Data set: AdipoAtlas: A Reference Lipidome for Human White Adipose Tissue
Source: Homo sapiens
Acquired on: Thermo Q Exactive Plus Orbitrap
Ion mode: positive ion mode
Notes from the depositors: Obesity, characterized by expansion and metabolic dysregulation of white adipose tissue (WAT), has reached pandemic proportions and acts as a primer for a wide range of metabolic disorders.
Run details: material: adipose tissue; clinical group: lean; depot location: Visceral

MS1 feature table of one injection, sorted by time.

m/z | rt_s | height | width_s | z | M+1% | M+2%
768.553 | 950 | 2.6e6 | 11 | 1 | 46 | -
146.980 | 952 | 4.2e6 | 14 | - | - | -
166.094 | 952 | 1.5e6 | 7 | - | - | -
453.365 | 952 | 1.5e6 | 17 | - | - | -
452.362 | 954 | 4.8e6 | 18 | - | - | -
102.092 | 954 | 3.4e6 | 4 | - | - | -
257.211 | 954 | 7.8e5 | 9 | - | - | -
519.441 | 955 | 3.9e6 | 11 | 1 | 34 | 7
177.055 | 955 | 1.9e6 | 3 | - | - | -
575.407 | 955 | 9.8e5 | 18 | 1 | 37 | 10
461.341 | 955 | 6.5e5 | 9 | 1 | 32 | -
137.096 | 956 | 9.8e5 | 9 | 1 | 15 | -
481.425 | 956 | 6.0e5 | 10 | 1 | 28 | -
338.341 | 956 | 3.2e6 | 4 | 1 | 28 | -
1024.677 | 956 | 5.4e5 | 7 | 1 | 57 | -
105.954 | 958 | 6.0e5 | 24 | - | - | -
118.065 | 959 | 1.9e6 | 3 | - | - | -
219.174 | 960 | 5.7e5 | 15 | - | - | -
533.473 | 960 | 7.8e5 | 8 | 1 | 22 | -
214.084 | 961 | 1.4e6 | 13 | - | - | -
532.470 | 962 | 2.1e6 | 9 | - | - | -
159.030 | 962 | 1.0e6 | 33 | - | - | -
585.449 | 962 | 6.8e5 | 7 | 1 | 39 | -
759.587 | 963 | 3.4e6 | 12 | 1 | 43 | 11
492.477 | 963 | 1.8e6 | 10 | 1 | 36 | 7
647.539 | 963 | 1.1e6 | 11 | 1 | 46 | 14
535.399 | 963 | 8.2e5 | 10 | - | - | -
510.488 | 963 | 3.4e6 | 11 | 1 | 38 | 7
102.092 | 963 | 3.0e6 | 6 | - | - | -
177.054 | 963 | 2.1e6 | 18 | - | - | -
742.560 | 963 | 1.5e6 | 11 | 1 | 46 | -
184.073 | 963 | 1.4e6 | 4 | - | - | -
551.503 | 963 | 9.2e5 | 6 | 1 | 40 | -
339.289 | 964 | 3.3e6 | 7 | 1 | 23 | -
764.542 | 964 | 2.7e6 | 5 | 1 | 41 | 11
212.074 | 964 | 2.2e6 | 71 | - | - | -
214.095 | 964 | 1.3e6 | 23 | - | - | -
430.375 | 964 | 1.3e6 | 6 | - | - | -
413.377 | 964 | 1.1e6 | 10 | 1 | 39 | -
236.071 | 964 | 1.1e6 | 9 | 1 | 12 | -
